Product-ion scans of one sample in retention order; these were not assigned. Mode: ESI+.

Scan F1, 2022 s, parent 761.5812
Product m/z  I(rel)
133.0893  351
177.1205  648
211.0965  177
547.3347  855
548.3331  2639
743.5677  664
744.5358  166
761.5815  10000

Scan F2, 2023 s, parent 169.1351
Product m/z  I(rel)
89.0370  759
115.0448  3453
115.0540  3453
140.0482  10000
141.0549  2868
141.0650  2868

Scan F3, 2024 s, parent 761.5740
Product m/z  I(rel)
133.0811  956
178.1118  1659
281.0510  10000
341.0139  2296
417.0354  846
547.3251  3005
548.3318  6793

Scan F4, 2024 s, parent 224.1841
Product m/z  I(rel)
51.9413  794
67.9395  519
73.0470  807
96.9358  1240
137.9589  739
138.9661  1113
160.9549  1198
165.9799  2028
176.9819  1256
191.9990  10000
208.0360  4961

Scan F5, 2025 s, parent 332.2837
Product m/z  I(rel)
58.0668  1638
65.0461  3468
91.0571  7521
98.9861  4279
240.2461  6663
240.2661  4445
240.2724  10000

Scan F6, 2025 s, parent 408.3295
Product m/z  I(rel)
89.0584  495
195.1272  2198
363.3066  10000

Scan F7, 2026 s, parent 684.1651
Product m/z  I(rel)
73.0490  419
147.0639  1353
207.0310  1941
221.0850  2064
225.0393  322
266.1442  280
267.0020  983
281.0518  1259
295.0962  221
324.9867  310
341.0143  8193
355.0715  5239
400.9739  1075
401.0043  602
429.0862  10000
489.0631  998
684.1737  2411

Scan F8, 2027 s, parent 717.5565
Product m/z  I(rel)
89.0594  233
133.0875  1527
134.0885  554
177.1091  2070
221.1418  949
503.3070  3455
504.3038  4299
717.5484  10000

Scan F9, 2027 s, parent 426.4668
Product m/z  I(rel)
366.1992  10000

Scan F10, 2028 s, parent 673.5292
Product m/z  I(rel)
89.0616  215
133.0865  1499
177.1074  455
222.1427  170
415.2505  232
459.2617  2517
459.2841  3115
460.2552  978
460.2940  3425
519.7625  779
673.5250  10000

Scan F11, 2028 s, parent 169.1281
Product m/z  I(rel)
77.0460  4926
81.0674  1684
89.0377  3530
115.0437  6021
115.0552  9027
141.0536  10000

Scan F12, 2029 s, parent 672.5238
Product m/z  I(rel)
89.0592  870
133.0873  2183
175.0990  126
177.1087  1110
221.1356  291
371.2298  737
459.2846  6045
670.3477  495
670.3806  247
672.5244  10000

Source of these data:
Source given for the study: vinegar
Instrument: Agilent 5977B,  TripleTOF5600
Material: commercial vinegar
Dataset: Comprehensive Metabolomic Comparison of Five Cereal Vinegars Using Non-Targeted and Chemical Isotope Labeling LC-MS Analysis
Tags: GC-MS, LC-MS
